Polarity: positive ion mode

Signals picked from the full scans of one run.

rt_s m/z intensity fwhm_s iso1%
42 146.166 1.8e2 5 11
43 114.989 1.3e2 4 -
43 225.988 1.3e2 4 17
43 110.004 7.2e2 3 -
43 223.990 3.1e2 4 -
43 112.008 2.4e2 4 4
43 111.012 2.3e2 4 -
43 200.973 2.2e2 4 -
43 182.964 1.8e2 4 -
43 128.021 1.8e2 4 -
43 151.037 1.3e2 4 20
45 114.103 2.7e2 3 -
45 131.129 2.4e2 6 -
46 628.820 1.4e2 2 -
46 542.732 1.4e3 3 -
46 458.771 9.8e2 3 -
46 544.732 7.5e2 3 -
46 460.768 4.6e2 3 -
46 710.657 2.5e2 3 -
46 626.695 2.4e2 2 -
46 794.618 2.3e2 2 -
46 546.731 2.0e2 4 -
47 886.541 4.1e2 3 -
47 290.846 2.7e3 3 5
47 206.882 1.7e3 2 -
47 716.617 8.0e2 2 -
47 548.693 6.0e2 3 -
47 208.886 5.7e2 3 -
47 464.730 5.7e2 3 -
47 634.653 5.3e2 2 -
47 890.506 3.3e2 2 -
47 466.728 2.8e2 3 -
47 892.501 2.6e2 2 -
47 636.651 1.8e2 2 -
48 122.924 1.1e3 4 -
48 638.623 5.9e2 3 -
48 124.925 2.2e2 3 -
49 251.030 1.4e3 3 -
49 181.963 7.8e2 2 -
49 112.897 4.0e2 2 -
49 213.074 9.5e2 2 -
49 348.786 1.4e2 3 -
50 185.033 1.3e3 2 -
50 176.124 2.9e2 2 -
50 171.019 1.5e2 2 -
50 130.047 6.3e2 4 -
50 147.076 5.5e2 4 -
50 446.762 3.1e2 2 -
50 174.896 3.0e2 4 -
50 258.110 2.6e2 3 -
50 544.742 1.3e2 3 -
51 104.101 6.6e2 4 -
52 148.062 2.5e2 3 -
52 219.027 2.3e2 4 -
52 159.078 1.4e2 3 -
54 353.085 1.3e2 3 -
55 263.016 4.6e2 6 -
55 458.189 3.9e2 2 -
55 723.189 2.4e2 3 -
55 117.074 1.8e2 2 -
55 490.178 1.5e2 4 -
56 280.085 1.2e3 3 -
56 298.096 6.7e2 2 -
56 318.041 4.2e2 3 15
56 721.135 2.7e2 3 -
56 261.037 2.4e2 4 -
56 325.113 2.2e2 4 -
56 804.134 2.0e2 3 -
56 279.049 1.8e2 3 -
56 741.080 1.6e2 2 -
56 695.090 1.5e2 2 -
56 127.040 1.4e2 3 -
56 424.040 1.3e2 2 -
56 344.083 8.0e2 2 19
56 182.030 6.6e2 2 -
56 136.043 5.6e2 2 -
56 461.997 3.5e2 3 -
56 383.076 3.4e2 3 -
56 118.033 3.4e2 2 -
56 543.131 2.8e2 3 -
56 664.120 2.3e2 3 -
56 774.095 2.0e2 3 -
56 1041.175 1.9e2 2 44
56 796.087 1.8e2 4 -
56 256.084 1.4e2 2 -
56 667.138 1.2e2 2 -
56 245.099 1.2e2 4 -
57 336.055 1.4e2 4 -
57 381.076 1.6e3 5 -
57 453.965 2.8e2 5 15
57 499.954 1.6e2 4 -
60 118.087 1.2e2 5 -
77 344.082 3.1e2 3 -
77 382.039 2.1e2 2 -
77 396.994 1.7e2 3 35
77 477.960 1.7e2 2 -
78 118.087 1.9e2 3 -
88 308.078 2.0e3 5 -
88 309.096 5.6e2 8 -
88 179.049 3.6e2 8 11
88 310.091 3.2e2 8 14
88 233.060 1.6e2 8 12
105 141.960 1.5e2 81 -
110 332.132 6.9e2 3 -
111 333.140 1.3e2 3 -
113 307.078 5.1e2 4 28
113 613.163 2.7e2 3 26
113 484.116 1.8e2 4 28
114 308.088 1.4e2 5 -
114 182.081 1.8e2 3 17
114 165.056 1.5e2 4 -
119 132.101 2.9e2 4 -
121 121.065 2.5e2 4 11
123 147.048 2.0e2 3 11
124 132.101 3.6e2 3 10
131 180.088 1.7e2 3 -
131 124.040 2.3e2 3 -
139 538.128 9.4e2 3 27
144 209.045 2.5e2 3 -
145 180.066 1.6e2 3 -
145 227.076 1.2e2 3 -
146 210.075 2.4e2 3 -
152 310.078 2.4e2 4 26
152 381.001 1.2e2 4 -
153 461.965 1.4e2 3 -
153 240.048 6.5e2 3 15
159 158.082 1.3e2 5 -
169 534.026 2.0e2 3 23
170 238.093 4.9e2 3 -
170 400.147 4.7e2 3 21
170 188.111 3.3e2 3 -
174 192.141 4.4e2 3 -
194 188.071 3.5e2 3 -
194 205.097 2.0e2 3 -
196 158.962 1.9e2 87 15
198 113.965 1.5e2 95 -
199 548.039 4.0e2 4 23
199 467.075 3.4e2 5 27
200 1041.157 5.1e2 3 62
200 1040.154 4.2e2 3 -
200 185.123 2.7e2 3 -
200 1011.197 2.4e2 3 46
200 1533.272 2.1e2 2 96
200 798.137 1.8e2 2 -
200 960.194 1.5e2 3 46
200 827.316 1.4e2 3 48
200 383.140 1.2e2 3 -
200 907.281 6.2e3 3 39
200 414.151 3.9e3 3 -
200 987.239 1.7e3 3 39
200 415.168 1.4e3 3 -
200 253.113 8.4e2 3 -
200 416.164 8.1e2 3 24
200 254.108 6.5e2 4 14
200 184.115 5.2e2 4 -
200 203.131 3.1e2 4 -
200 252.495 2.4e2 2 -
200 1480.352 2.0e2 2 -
200 252.567 1.9e2 2 -
200 382.143 1.7e2 3 -
200 138.129 1.5e2 4 -
201 862.230 1.2e3 3 43
201 202.118 1.1e3 2 -
201 494.120 4.6e2 3 24
201 942.190 1.3e2 3 52
201 204.125 1.3e2 4 -
201 207.058 7.3e2 3 -
202 369.112 4.5e2 3 22
202 130.065 2.6e2 3 11
202 502.991 1.3e2 3 -
205 207.064 1.6e2 3 -
210 249.089 1.6e2 3 -
215 113.965 1.4e2 403 -
224 741.228 1.1e3 3 36
224 595.169 2.8e2 3 33
224 433.113 2.0e2 3 -
225 364.126 1.3e2 3 -
229 398.184 3.1e2 3 -
229 411.089 1.9e2 4 25
229 236.134 1.5e2 3 -
230 225.073 1.2e3 2 -
230 664.113 4.2e2 3 -
230 665.120 3.7e2 3 32
230 635.158 3.2e2 3 -
230 441.048 2.8e2 3 24
230 404.157 2.7e2 3 17
230 607.144 2.6e2 3 -
230 795.236 2.4e2 2 -
230 827.172 2.2e2 3 -
230 387.127 2.0e2 3 -
230 226.081 2.0e2 3 22
230 608.147 1.7e2 3 37
230 826.169 1.6e2 3 -
230 425.086 1.6e2 3 -
230 208.072 3.6e2 3 -
230 440.040 3.1e2 4 -
230 386.120 2.7e2 4 -
230 790.282 2.4e2 3 39
230 224.069 1.9e2 4 -
230 487.054 1.3e2 4 19
230 409.109 1.3e2 4 -
232 399.120 7.6e2 3 -
232 237.069 6.8e2 3 16
232 877.200 1.4e2 2 -
233 160.076 3.8e2 3 14
233 532.996 2.1e2 3 25
234 193.126 3.7e2 3 12
238 418.170 1.2e2 3 -
238 207.062 7.1e2 2 -
238 404.155 6.2e2 3 20
238 225.076 4.4e2 3 14
238 440.041 2.6e2 3 -
238 441.050 2.1e2 3 -
238 611.167 1.8e2 3 32
238 411.087 1.4e2 3 -
238 208.071 1.3e2 3 -
238 224.069 1.3e2 3 -
239 409.115 1.2e2 3 -
240 207.139 3.0e2 3 15
249 1343.364 1.8e2 4 70
255 595.166 2.2e3 4 29
256 433.115 3.2e2 3 27
260 236.183 4.8e2 4 -
260 235.556 1.4e2 2 -
268 160.076 3.5e2 5 14
268 237.070 3.4e2 3 -
268 799.341 1.8e2 3 55
268 399.120 2.7e2 5 30
273 207.137 1.6e2 3 -
276 579.171 1.9e3 4 33
276 433.111 1.1e3 4 29
293 512.207 1.4e2 4 32
293 207.053 1.5e3 4 -
293 1075.174 6.9e2 3 47
293 340.077 6.3e2 5 -
293 735.090 5.4e2 4 37
293 1045.212 3.3e2 4 46
293 341.085 3.2e2 4 22
293 705.132 2.8e2 4 -
293 1415.257 2.8e2 3 78
293 1074.165 2.6e2 4 -
293 175.040 2.2e2 5 -
293 358.114 2.1e2 4 -
293 392.043 1.6e2 5 -
293 703.148 1.5e2 4 38
294 647.126 1.1e3 4 31
294 208.073 4.7e2 3 -
294 698.198 2.8e2 4 46
294 323.076 2.0e2 3 -
294 225.078 2.0e2 4 10
294 207.416 1.9e2 3 -
294 813.159 1.8e2 4 37
295 350.008 1.5e2 5 -
295 436.181 3.5e2 4 25
296 239.093 2.4e2 5 -
296 441.138 2.1e2 4 26
298 207.058 1.2e3 4 -
298 358.113 4.9e2 4 20
298 735.089 4.2e2 3 -
298 734.081 2.5e2 4 -
298 698.196 1.4e2 4 -
298 365.046 1.2e2 10 26
299 435.027 3.2e2 6 -
299 395.007 2.6e2 5 25
299 325.057 2.0e2 9 -
299 436.029 1.9e2 4 -
312 437.064 1.4e2 5 -
312 384.150 1.2e2 5 -
313 222.099 2.0e2 5 20
325 575.177 1.1e3 6 33
325 592.183 1.5e2 5 58
341 575.179 1.5e2 7 33
342 202.126 2.6e2 6 12
344 369.117 3.8e2 7 -
353 237.119 2.1e2 5 -
354 398.166 9.5e2 7 21
354 236.111 1.2e3 6 15
354 451.080 4.6e2 8 -
354 138.128 2.8e2 7 13
354 875.289 2.7e2 6 49
354 414.160 1.3e2 4 -
355 532.046 2.8e2 8 28
355 218.104 1.8e2 7 -
355 422.128 1.5e2 7 -
355 414.163 1.2e2 9 -
356 452.081 1.5e2 8 -
356 252.112 1.3e2 9 -
358 202.128 1.7e2 9 -
491 158.962 2.7e2 361 -
535 387.179 1.0e3 28 32
535 418.224 2.6e2 33 -
535 404.208 1.6e2 14 28
536 105.070 1.3e2 23 -
733 528.412 1.4e2 32 -
737 440.359 1.3e2 32 -
766 149.024 1.7e2 30 -
840 658.518 1.2e2 6 -
844 658.513 1.3e2 20 -
844 614.489 1.4e2 45 -
846 184.987 1.3e2 47 11
846 570.460 1.3e2 48 -
847 526.434 1.2e2 49 38
883 256.265 1.3e2 13 -
894 270.280 1.8e2 11 -
894 182.965 1.3e2 33 -
898 282.277 6.4e2 11 26
901 182.966 1.3e2 4 -
908 621.273 1.9e2 7 41
908 614.502 1.2e2 5 -
909 141.985 1.3e2 14 -
909 440.367 1.3e2 14 -
909 243.886 1.2e2 24 21
910 140.998 1.5e2 27 -
911 111.522 1.8e2 50 -
911 182.966 1.5e2 34 20
916 508.487 1.2e2 21 -
916 141.985 1.4e2 28 -
917 111.017 9.0e2 122 -
917 139.989 3.1e2 58 -
918 186.982 1.3e2 58 -
919 440.364 1.2e2 11 -
919 112.016 5.5e2 56 -
919 100.509 3.0e2 45 -
920 184.987 2.5e2 76 -
920 506.471 1.3e2 26 -
921 143.962 1.5e2 58 -
921 614.494 1.2e2 31 -
923 548.515 1.3e2 22 -
923 140.997 1.3e2 33 -
924 494.470 1.4e2 66 -
924 496.472 1.7e2 4 -
924 484.385 1.4e2 7 -
925 570.462 1.2e2 9 -
927 506.470 1.2e2 33 -
928 550.531 1.3e2 22 56
929 534.503 1.5e2 17 -
929 546.502 1.2e2 23 -
932 496.475 1.5e2 3 52
932 538.528 1.4e2 7 -
933 526.434 1.3e2 25 -
933 271.276 1.2e2 7 -
934 550.536 1.4e2 5 -
935 508.486 1.5e2 27 -
935 186.980 1.3e2 7 -
936 534.508 1.4e2 3 -
936 496.481 1.4e2 3 -
937 614.508 1.5e2 8 -
940 524.516 1.6e2 26 -
940 454.386 1.3e2 4 -
940 538.534 1.3e2 7 -
941 522.501 1.7e2 62 -
941 182.970 1.2e2 6 -
941 570.472 1.6e2 24 -
941 534.500 1.5e2 12 -
941 338.342 1.5e2 12 31
941 520.485 1.5e2 71 -
941 578.566 1.2e2 8 -
942 614.494 1.5e2 4 -
946 562.534 1.6e2 35 58
947 536.517 1.9e2 50 -
947 537.513 1.2e2 11 -
947 548.516 1.7e2 57 -
947 546.505 1.3e2 6 -
948 538.531 1.8e2 52 45
949 574.533 1.4e2 46 -
949 508.486 1.5e2 16 -
950 536.521 1.8e2 3 -
950 560.517 1.3e2 37 -
950 588.545 1.3e2 20 -
951 395.222 1.6e2 7 29
951 454.394 1.5e2 10 -
951 606.598 1.3e2 30 -
951 396.339 1.2e2 18 -
951 510.498 1.8e2 60 -
951 538.528 1.8e2 6 -
951 408.929 1.6e2 8 27
951 580.571 1.3e2 7 -
952 570.474 1.7e2 9 -
952 482.435 1.9e2 8 -
952 440.363 1.8e2 25 -
952 606.588 1.4e2 9 -
953 550.533 1.9e2 40 -
953 406.933 1.3e2 8 -
953 576.547 1.5e2 22 -
954 524.512 1.8e2 26 53
954 658.522 1.5e2 11 -
955 454.386 1.6e2 4 -
955 566.561 1.5e2 11 -
956 401.290 1.3e2 8 -
957 577.544 1.3e2 6 -
958 468.404 1.4e2 7 -
958 564.548 2.0e2 59 -
959 528.420 1.9e2 56 -
959 570.467 1.9e2 38 -
960 556.455 1.2e2 29 -
961 592.578 1.6e2 43 -
961 484.386 2.2e2 5 48
961 578.564 1.8e2 32 -
961 658.517 1.2e2 8 -
962 284.295 2.7e2 7 25
